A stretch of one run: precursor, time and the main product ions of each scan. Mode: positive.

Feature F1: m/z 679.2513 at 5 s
m/z: 243.0991,337.1052,338.1090,339.1068,365.1359,366.1384,367.1445
I: 14,529,112,15,1000,238,27

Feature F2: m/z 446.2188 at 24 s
m/z: 86.0974,132.0757,132.1023,133.1040,145.0446,149.0603,200.0445,233.0813,263.0615,272.0649,276.9985,281.0739,337.1113,362.1001
I: 556,34,1000,56,33,154,71,92,67,36,55,41,38,45

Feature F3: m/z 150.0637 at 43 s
m/z: 77.0390,95.0501,98.9778,105.0351,106.0371
I: 189,296,24,1000,71

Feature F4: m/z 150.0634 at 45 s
m/z: 77.0395,95.0496,105.0353,106.0463,118.0643
I: 174,216,1000,47,20

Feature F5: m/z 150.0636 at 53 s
m/z: 77.0407,95.0504,105.0352,106.0400,150.0608
I: 215,270,1000,118,22

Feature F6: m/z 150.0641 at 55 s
m/z: 77.0398,95.0505,96.0532,105.0345,106.0396
I: 234,340,39,1000,65

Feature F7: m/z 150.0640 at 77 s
m/z: 77.0399,95.0505,105.0363,106.0397,150.0667
I: 221,345,1000,104,28

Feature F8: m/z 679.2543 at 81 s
m/z: 337.1069,338.1100,339.1133,365.1381,366.1414,367.1467
I: 460,83,15,1000,204,43

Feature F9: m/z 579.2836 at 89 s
m/z: 138.0550,173.1306,201.1252,202.0543,219.0810,272.1624,290.1170,308.1310,315.1675,337.1081,366.1418,379.1676,419.1995,515.2844
I: 596,1000,936,374,962,980,299,605,293,325,364,330,432,263

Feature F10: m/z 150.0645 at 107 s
m/z: 77.0396,95.0496,105.0360,106.0409,122.0191
I: 226,270,1000,94,41

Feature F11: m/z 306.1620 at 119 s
m/z: 137.0617,138.0638,306.1636
I: 741,450,1000

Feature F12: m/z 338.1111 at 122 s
m/z: 70.0683,84.0791,105.0321,127.0899,129.1028,149.0637,197.0142,213.0603,215.0214,240.1730,244.1656,267.0557,322.1127,338.1096
I: 213,283,213,256,329,367,237,321,296,407,434,248,561,1000

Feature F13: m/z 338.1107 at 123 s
m/z: 86.0983,105.0347,127.0899,130.0876,137.0605,147.1140,149.0572,155.0809,197.0110,215.0237,240.1741,244.1721,322.1107,338.1125
I: 244,528,292,477,346,337,258,253,376,553,376,357,239,1000

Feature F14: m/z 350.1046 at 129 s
m/z: 105.0346,125.0608,126.0648,140.0455,149.0600,153.0558,154.0609,155.0656,156.0738,185.0825,186.0866,187.0873,197.0142,215.0225
I: 107,228,86,94,118,945,649,222,59,1000,583,92,99,163

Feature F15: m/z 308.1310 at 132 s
m/z: 93.0574,94.0665,141.0716,145.0651,159.0823,169.0671,171.0825,173.0598,187.0768,197.0600,198.0663,215.0724,216.0759,308.1310
I: 14,45,30,17,45,31,14,28,57,113,17,1000,135,569

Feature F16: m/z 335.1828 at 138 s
m/z: 105.0347,106.0378,123.0471,137.0613,149.0613,150.0643,151.0635,155.0849,167.0716,168.0753,197.0143,215.0231,240.1774,244.1683
I: 350,162,40,299,1000,706,69,39,360,49,70,72,52,45

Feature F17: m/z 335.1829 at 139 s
m/z: 70.0672,86.0977,105.0354,106.0385,137.0612,138.0643,149.0613,150.0647,151.0692,167.0404,167.0720,211.0752,215.0265,240.1741
I: 47,42,403,163,541,76,1000,607,68,48,460,58,86,51

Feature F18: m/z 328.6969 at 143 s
m/z: 70.0679,84.0823,86.0996,105.0350,129.1022,130.0718,130.0882,147.1138,149.0613,173.1306,175.0908,226.1544,244.1681,277.1977
I: 32,58,26,332,48,27,56,63,1000,64,37,23,143,23

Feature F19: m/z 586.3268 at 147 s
m/z: 136.0786,183.0774,200.1051,229.1567,230.1611,269.1271,270.1309,287.1370,300.1927,310.1811,323.1392,340.1643,358.1760,466.2268
I: 112,119,376,1000,151,450,139,266,103,129,129,316,98,121

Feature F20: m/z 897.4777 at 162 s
m/z: 248.1284,305.1884,307.2043,317.1910,335.2010,347.1951,404.2660,434.2711,535.3164,651.3757,663.3766,681.3876,682.3928,897.4699
I: 477,187,376,174,458,244,188,559,170,368,294,1000,515,248

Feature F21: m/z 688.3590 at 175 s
m/z: 153.0683,171.0786,173.0946,189.1254,272.1273,312.1596,313.1632,363.1699,381.1819,464.2197,482.2303,483.2333,553.2691,554.2728
I: 312,377,166,162,153,1000,150,280,240,525,623,158,513,146

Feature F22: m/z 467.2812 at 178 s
m/z: 86.0979,123.0451,139.0411,147.0455,147.1155,151.0414,165.0577,181.0534,199.1829,212.1046,230.1146,303.0891,304.0935,379.2055
I: 297,133,102,102,124,451,95,117,236,92,96,1000,141,104

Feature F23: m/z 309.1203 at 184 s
m/z: 155.0884,183.0830,207.0837,211.0781,212.0813,223.0790,225.0947,231.0835,245.0999,249.0931,255.0847,263.1100,273.0950,291.1042
I: 89,196,67,1000,161,79,266,80,291,128,98,436,106,87

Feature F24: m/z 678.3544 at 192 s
m/z: 120.0823,201.1255,217.1212,262.1212,297.1097,314.1377,330.1859,331.1668,337.1087,338.1099,365.1406,366.1445,462.2409,678.3527
I: 109,45,255,61,37,28,61,36,508,79,1000,146,77,47

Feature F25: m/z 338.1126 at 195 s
m/z: 84.0449,84.0824,105.0313,107.0518,110.0721,120.0800,136.0643,143.1178,167.0777,204.1293,249.1146,322.1979,338.1130
I: 202,170,343,181,191,243,374,177,206,208,432,173,1000

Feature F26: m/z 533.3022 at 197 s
m/z: 72.0832,86.0979,136.0773,147.1149,181.0518,185.1674,186.1711,213.1631,229.1211,249.1142,251.1078,310.1802,425.2100,526.2539
I: 134,351,235,331,149,1000,152,611,140,163,146,553,142,189

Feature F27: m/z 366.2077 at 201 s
m/z: 86.0983,107.0514,120.0813,121.0850,128.1100,130.0574,166.0892,173.1309,174.1359,211.0822,225.0946,226.0943,243.1020,366.2101
I: 292,37,221,31,119,34,84,1000,74,31,39,38,44,70

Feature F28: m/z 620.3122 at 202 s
m/z: 120.0825,169.0989,175.1221,268.1709,305.1629,337.1077,355.2006,393.9744,433.2522,475.9994,477.9967,540.0122,558.0214,620.3105
I: 241,227,209,104,168,85,89,91,116,104,212,570,135,1000

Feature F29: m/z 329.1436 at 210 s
m/z: 105.0347,149.0618,199.0784,211.0780,225.0580,237.0940,241.0893,242.0925,243.0693,245.1005,263.1105,267.1055,291.1065,293.1224
I: 177,659,271,666,672,119,1000,144,137,147,181,270,132,280

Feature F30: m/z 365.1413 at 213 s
m/z: 86.0978,105.0350,123.0475,149.0630,179.0962,197.0153,215.0252,243.1017,245.0727,263.0874,267.0528,271.0954,285.0679,365.1414
I: 93,219,63,138,59,57,99,103,188,204,74,80,102,1000

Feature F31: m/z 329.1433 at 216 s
m/z: 149.0621,155.0874,183.0835,211.0782,212.0817,225.0946,229.1043,233.0998,247.1150,251.1099,253.0898,257.1000,275.1107,276.1142
I: 103,38,94,1000,140,139,28,42,32,84,113,69,180,31

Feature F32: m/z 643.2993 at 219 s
m/z: 86.0981,173.1312,175.0739,201.1266,203.0696,211.0788,245.1894,298.1442,311.1317,316.1551,385.1777,403.1885,498.2623,516.2748
I: 549,568,160,630,455,269,175,166,196,512,1000,580,276,128

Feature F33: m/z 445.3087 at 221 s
m/z: 86.0983,87.1010,132.1037,155.1210,173.1311,174.1347,183.1159,201.1264,233.0816,234.0847,245.1889,246.1937,296.2005,332.2228
I: 623,34,67,36,1000,68,150,394,279,44,237,40,69,33

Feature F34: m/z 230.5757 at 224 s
m/z: 77.0408,95.0511,105.0357,106.0393,119.0029,149.0623,150.0658,160.9943,163.0313,179.0048,197.0158,198.0190,215.0264,216.0299
I: 66,120,1000,86,24,468,93,88,31,226,387,32,613,61

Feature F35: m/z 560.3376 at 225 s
m/z: 86.0981,156.1045,173.1315,174.1343,201.1267,202.1294,229.1219,245.1898,298.1443,299.1469,316.1552,317.1582,332.2228,411.2306
I: 121,40,435,50,1000,115,344,99,389,60,215,40,47,68

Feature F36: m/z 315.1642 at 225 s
m/z: 105.0355,107.0507,131.0512,132.0587,133.0667,149.0621,199.0788,211.0790,212.0827,225.0948,237.0949,238.0984,253.1270,279.1424
I: 250,181,247,242,354,565,327,1000,132,290,323,71,99,245

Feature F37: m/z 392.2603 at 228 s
m/z: 86.0977,87.1016,105.0321,120.0826,149.0611,166.0897,199.1845,200.1881,215.0261,227.1776,279.1759,280.1743,301.1009,347.1797
I: 1000,48,25,196,31,151,423,50,16,57,70,22,27,23

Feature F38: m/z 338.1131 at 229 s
m/z: 105.0350,107.0512,149.0633,197.0123,207.1524,215.0287,237.0942,294.1837,299.0622,308.1927,321.2205,322.2393,336.2152,338.1181
I: 315,563,363,848,441,696,389,681,355,363,1000,322,344,670

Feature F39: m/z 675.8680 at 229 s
m/z: 86.0992,136.0805,149.0622,159.0940,163.0782,173.1313,201.1264,272.1640,335.1873,337.1097,338.1102,365.1419,366.1447,489.2762
I: 73,38,90,116,153,63,84,67,38,491,72,1000,163,41

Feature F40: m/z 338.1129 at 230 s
m/z: 105.0346,107.0515,178.9857,197.0141,207.1114,215.0261,221.0596,285.0712,308.2018,321.2154,335.1848,336.1905,336.2238,338.1132
I: 255,160,174,480,160,861,161,400,167,342,161,449,176,1000

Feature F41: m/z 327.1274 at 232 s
m/z: 133.0665,163.0416,199.0786,207.0346,211.0789,215.0295,223.0791,224.0840,225.0578,225.0951,226.0610,241.0890,265.0901,309.1189
I: 132,323,240,82,364,92,809,146,1000,93,108,514,137,91

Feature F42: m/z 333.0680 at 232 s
m/z: 105.0352,106.0379,123.0456,133.0666,149.0621,150.0661,197.0140,209.0726,215.0251,333.0674
I: 262,23,10,14,1000,105,20,14,25,43

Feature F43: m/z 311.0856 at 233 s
m/z: 92.0512,108.0463,110.0614,141.0558,154.0638,155.0713,156.0141,156.0794,157.0820,173.0614,218.0263,230.0832,245.1073,311.0859
I: 239,408,39,40,111,78,389,1000,68,79,65,45,114,160

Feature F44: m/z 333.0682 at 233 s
m/z: 105.0356,106.0370,107.0500,121.0315,149.0621,150.0654,151.0672,181.0515,197.0144,209.0736,215.0263,333.0671
I: 231,26,13,10,1000,119,11,13,16,10,21,14

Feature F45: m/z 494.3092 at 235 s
m/z: 105.0354,107.0512,169.0626,178.0677,187.0733,196.0783,207.0359,225.0473,285.0678,335.1297,336.1534,336.6541,337.1573,355.1262
I: 84,399,74,1000,221,795,127,171,62,75,813,414,90,251

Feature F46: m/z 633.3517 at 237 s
m/z: 107.0510,108.0543,121.0668,133.0670,134.0702,145.0674,147.0830,161.0989,187.1149,188.1182,281.1580,282.1614,299.1689,317.1795
I: 1000,78,30,250,27,24,146,81,397,56,448,98,105,47

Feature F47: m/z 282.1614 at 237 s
m/z: 105.0714,107.0511,108.0542,119.0876,121.0666,133.0671,134.0700,145.0674,146.0739,147.0827,148.0867,159.0834,161.0991,187.1153
I: 103,1000,83,33,78,774,79,126,42,454,50,44,142,148

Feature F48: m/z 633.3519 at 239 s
m/z: 107.0511,108.0543,121.0682,133.0672,145.0675,147.0831,149.0619,161.0987,187.1148,188.1185,281.1581,282.1621,299.1698,317.1790
I: 1000,77,28,251,29,139,69,65,394,53,439,85,106,57

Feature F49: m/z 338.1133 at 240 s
m/z: 107.0514,108.0557,178.0678,187.0719,196.0789,197.0158,205.0584,207.0371,215.0277,223.0679,225.0459,226.0532,249.0835,338.1133
I: 1000,105,114,158,158,151,144,414,104,298,570,100,145,460

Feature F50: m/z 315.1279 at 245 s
m/z: 98.9764,105.0354,106.0386,107.0509,133.0670,147.0830,149.0622,150.0656,158.9984,211.0788,219.0216,219.0863,237.0954,267.0946
I: 23,373,26,265,64,32,1000,93,18,36,18,15,54,17

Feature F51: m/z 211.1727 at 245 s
m/z: 77.0414,81.0714,95.0509,95.0847,105.0359,105.0727,106.0409,107.0863,109.1040,119.0876,123.0821,135.1191,149.0626,151.1149
I: 54,36,98,41,1000,53,38,42,148,37,71,45,521,47

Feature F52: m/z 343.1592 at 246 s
m/z: 105.0354,106.0391,107.0491,131.0514,163.0780,164.0818,211.0769,213.0971,224.0835,225.0568,227.0749,267.1054,307.1406,325.1534
I: 1000,107,50,41,931,93,58,50,41,43,70,58,82,66

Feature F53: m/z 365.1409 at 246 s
m/z: 105.0356,107.0484,120.0800,147.0829,149.0608,197.0158,215.0216,240.1994,346.2448,349.2058,349.2528,353.2862,363.1939,365.1417
I: 101,63,80,56,64,91,99,157,62,61,67,76,82,1000

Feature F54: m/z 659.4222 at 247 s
m/z: 169.0991,181.0528,183.1514,211.1456,247.1496,268.1700,279.1777,282.1845,283.1895,353.2581,381.2564,415.2371,546.3368,659.4230
I: 865,1000,159,454,152,739,185,869,172,295,427,169,333,682

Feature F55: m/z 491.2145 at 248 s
m/z: 107.0509,165.0418,177.0596,186.0658,194.0622,195.0710,221.0524,222.0639,239.0628,304.1075,311.0661,325.0807,327.0948,334.1379
I: 1000,237,337,354,133,666,217,184,402,180,142,128,265,254

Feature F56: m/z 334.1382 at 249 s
m/z: 105.0351,107.0510,108.0541,133.0669,149.0625,152.0341,165.0422,207.0366,211.0795,221.0517,225.0472,239.0624,311.0631,325.0802
I: 116,1000,69,438,398,58,117,67,100,158,79,219,58,76

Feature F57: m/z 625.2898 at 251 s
m/z: 107.0510,133.0675,211.0792,237.0952,253.0901,277.1270,278.1309,295.1375,296.1407,297.1527,313.1488,540.0154,622.0382,623.0427
I: 145,144,227,195,269,1000,182,462,87,69,69,75,545,142

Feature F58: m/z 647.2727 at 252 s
m/z: 107.0504,149.0619,297.1530,303.1013,304.0989,332.1223,333.1204,334.1271,335.1307,336.1333,337.1103,338.1127,338.1477,341.1299
I: 45,78,33,39,33,62,76,31,268,48,1000,119,36,36

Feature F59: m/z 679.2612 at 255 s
m/z: 149.0600,201.1238,229.1565,335.1903,337.1106,338.1119,339.1128,365.1417,365.1933,366.1451,367.1464,367.2115
I: 11,14,12,17,466,87,11,1000,26,212,48,27

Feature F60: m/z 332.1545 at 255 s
m/z: 105.0354,106.0378,107.0504,133.0672,149.0621,150.0654,209.1210,211.0792,215.0238,227.0772
I: 274,12,50,16,1000,105,20,22,15,10

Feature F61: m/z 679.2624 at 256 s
m/z: 205.0553,243.1032,335.1877,337.1100,338.1121,339.1188,365.0642,365.1422,365.2033,366.0846,366.1454,367.1483,367.2155,391.0921
I: 16,14,33,521,79,16,13,1000,27,12,224,22,30,12

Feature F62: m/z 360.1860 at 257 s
m/z: 105.0351,106.0380,107.0508,125.0610,149.0635,153.0926,163.0781,164.0795,175.0420,179.0739,211.0814,269.0855,329.1060,333.1359
I: 757,70,46,30,26,31,1000,122,27,86,32,29,58,51

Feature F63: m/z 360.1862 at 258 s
m/z: 95.0518,97.0678,105.0358,105.0735,106.0389,123.0833,139.0792,163.0782,164.0808,185.0556,215.0263,225.1007,267.0751,285.1042
I: 23,23,681,26,34,28,27,1000,112,24,25,24,23,29

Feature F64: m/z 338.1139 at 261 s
m/z: 105.0356,107.0506,149.0626,151.0537,163.0778,172.0508,211.0800,215.0292,255.1069,335.1893,336.1923,338.1149
I: 157,123,96,92,94,134,140,185,97,355,1000,401

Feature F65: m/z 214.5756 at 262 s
m/z: 105.0366,106.0388,138.0361,143.0293,150.0654,152.0333,152.0622,153.0726,161.0400,165.0742,171.0404,184.0499,193.0541,194.0756
I: 45,55,38,164,49,1000,37,40,268,47,36,260,68,125

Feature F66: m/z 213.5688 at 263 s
m/z: 95.0499,105.0357,106.0411,115.0564,149.0620,152.0336,153.0714,155.0886,161.0388,165.0719,168.0613,183.0834,184.0479,194.0767
I: 79,412,77,72,144,1000,77,72,277,160,116,86,188,76

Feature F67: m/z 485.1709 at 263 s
m/z: 184.0497,193.0535,211.0788,212.0818,280.0816,293.1193,297.0500,315.0594,330.1079,331.1105,332.1066,349.0801,367.0914,368.0934
I: 107,128,494,93,201,83,97,139,1000,167,126,134,248,75

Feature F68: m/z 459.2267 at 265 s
m/z: 105.0362,137.0615,149.0629,167.0724,233.0805,243.0633,251.1225,329.0916,349.1544,397.2271,399.2010,441.2151,457.2404,459.2281
I: 102,61,139,71,241,57,48,53,61,179,125,62,153,1000

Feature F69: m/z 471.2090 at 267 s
m/z: 133.0672,137.0620,161.0625,162.0703,185.1003,229.0912,233.0834,235.0798,255.1050,261.1131,267.1070,277.1255,309.1542,310.1573
I: 150,177,214,290,136,144,198,238,108,394,151,132,1000,203

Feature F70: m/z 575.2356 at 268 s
m/z: 72.0833,130.0521,147.0790,198.1524,230.1189,231.1027,248.1286,261.1140,262.1172,325.2199,337.1107,338.1139,365.1420,366.1465
I: 25,69,128,25,25,31,204,330,55,42,1000,212,103,23

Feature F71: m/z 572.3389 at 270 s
m/z: 72.0841,130.0512,147.0781,149.0621,198.1536,233.0822,248.1277,261.1140,325.2192,337.1099,338.1159,365.1414,366.1456,367.1791
I: 36,34,78,26,25,61,86,378,44,1000,94,426,44,26

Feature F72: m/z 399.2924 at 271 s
m/z: 86.0982,105.0351,105.0741,149.0614,154.1275,163.0786,166.1223,179.0052,197.0139,215.0264,240.1999,241.2024,286.2060,287.2102
I: 65,94,73,221,62,63,67,95,99,135,551,116,1000,158

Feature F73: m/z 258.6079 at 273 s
m/z: 95.0515,105.0355,106.0390,160.9944,163.0782,164.0819,179.0056,197.0162,198.0192,211.0323,215.0265,216.0297,229.0409,233.0367
I: 55,1000,98,66,348,52,153,333,24,42,461,56,36,34

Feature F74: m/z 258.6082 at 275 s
m/z: 77.0418,95.0498,105.0358,106.0396,115.0074,160.9955,163.0783,164.0810,179.0038,197.0155,211.0332,215.0258,216.0301,229.0410
I: 24,35,1000,130,21,55,378,61,112,182,25,318,25,34

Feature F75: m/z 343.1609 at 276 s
m/z: 105.0354,106.0377,109.1034,123.0815,131.0923,145.1029,150.9896,163.0786,164.0811,181.0522,182.0553,205.1249,215.0273,267.0967
I: 940,65,29,25,24,22,22,1000,82,211,25,26,63,30

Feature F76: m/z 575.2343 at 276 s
m/z: 253.0205,261.1147,262.1180,311.0630,337.1111,338.1141,339.1169,365.1403
I: 10,548,89,12,1000,206,26,11

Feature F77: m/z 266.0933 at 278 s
m/z: 105.0362,132.9781,148.9935,150.9874,151.9876,163.0785,168.9985,170.0001,191.0193,207.0349,209.0293,212.9885,231.0025,253.0198
I: 378,120,145,1000,74,79,470,85,129,94,456,374,156,324

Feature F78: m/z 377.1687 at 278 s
m/z: 105.0358,145.0727,160.9947,179.0050,191.0630,197.0155,197.0870,206.0914,209.0722,215.0267,258.1066,277.0815,295.0905,313.1005
I: 241,102,91,208,122,397,235,121,94,719,1000,100,524,262

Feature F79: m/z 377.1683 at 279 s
m/z: 105.0353,149.0619,160.9942,179.0050,197.0155,197.0868,209.0741,215.0261,216.0286,258.1063,277.0790,295.0904,296.0963,313.1000
I: 421,158,152,302,519,275,207,896,102,1000,121,623,114,370

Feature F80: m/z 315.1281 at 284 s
m/z: 105.0358,106.0391,107.0877,109.1030,149.0623,150.0663,151.0704,155.1096,173.1206,199.0795,225.0607,241.0901,295.1384,296.1393
I: 372,27,16,34,1000,89,16,27,31,27,22,16,100,18

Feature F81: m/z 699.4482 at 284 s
m/z: 229.0789,247.0894,351.1909,353.2366,367.1814,367.2121,369.1035,369.2015,370.2052,385.1893,387.2132,388.2167,389.2124,699.4463
I: 29,83,47,75,43,62,32,1000,229,36,767,118,42,130

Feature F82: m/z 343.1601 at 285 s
m/z: 105.0357,105.0727,106.0390,109.1040,119.0866,149.0626,163.0787,164.0813,188.1455,197.0174,215.0253,234.1518,247.0914,269.1163
I: 1000,26,99,30,22,32,944,130,29,29,45,58,31,24

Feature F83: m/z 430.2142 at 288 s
m/z: 105.0343,131.0864,133.1038,149.0625,150.0665,175.1153,235.1373,236.1392,250.1035,317.1265,329.1264,355.1411,371.1697,427.2769
I: 96,64,109,1000,67,352,726,106,114,62,132,245,99,117

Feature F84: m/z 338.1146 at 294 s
m/z: 105.0359,125.0964,137.1000,145.1019,163.0810,179.0038,197.0149,215.0282,338.1151
I: 389,214,159,191,185,163,191,471,1000

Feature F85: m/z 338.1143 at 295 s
m/z: 105.0371,107.0530,123.0821,147.1194,149.0660,197.0163,215.0260,265.0729,338.1151
I: 1000,316,337,298,419,270,518,291,989

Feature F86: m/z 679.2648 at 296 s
m/z: 285.1052,301.0778,337.1107,338.1156,349.2032,351.2198,352.2213,353.2340,365.1427,366.1450,367.1453,367.2117,385.2012,387.2097
I: 95,27,549,105,36,280,53,102,1000,218,30,27,30,35

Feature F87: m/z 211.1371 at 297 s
m/z: 77.0410,79.0541,83.0522,95.0509,95.0862,105.0357,105.0729,106.0395,107.0518,107.0890,108.0537,149.0619,150.0627,159.0346
I: 92,32,30,104,33,1000,39,51,209,49,33,497,46,41

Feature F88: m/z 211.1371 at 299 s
m/z: 77.0429,83.0518,91.0560,93.0716,95.0510,105.0361,105.0717,106.0375,107.0493,107.0873,119.0878,121.1046,149.0627,150.0648
I: 77,43,69,42,179,1000,70,47,52,29,48,30,431,40

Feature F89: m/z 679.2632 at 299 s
m/z: 173.1209,285.1066,337.1106,338.1145,349.2062,351.2193,352.2257,353.2359,354.2396,365.1434,366.1463,367.1199,369.1984,387.2139
I: 23,98,592,95,28,363,55,339,41,1000,238,55,36,103

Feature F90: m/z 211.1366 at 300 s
m/z: 67.0557,77.0420,79.0569,81.0341,81.0724,83.0509,91.0551,95.0517,95.0871,105.0363,105.0713,106.0405,107.0505,149.0628
I: 43,88,63,66,74,105,67,127,49,1000,55,102,44,470

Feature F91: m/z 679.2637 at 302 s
m/z: 229.0810,247.0924,337.1113,338.1162,339.1208,351.2190,353.2371,365.1425,366.1469,367.1504,367.1856,369.1987,385.1973,387.2133
I: 16,55,525,119,16,97,81,1000,243,19,22,17,30,67

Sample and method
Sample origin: Homo sapiens
Instrument: maXis
Preparation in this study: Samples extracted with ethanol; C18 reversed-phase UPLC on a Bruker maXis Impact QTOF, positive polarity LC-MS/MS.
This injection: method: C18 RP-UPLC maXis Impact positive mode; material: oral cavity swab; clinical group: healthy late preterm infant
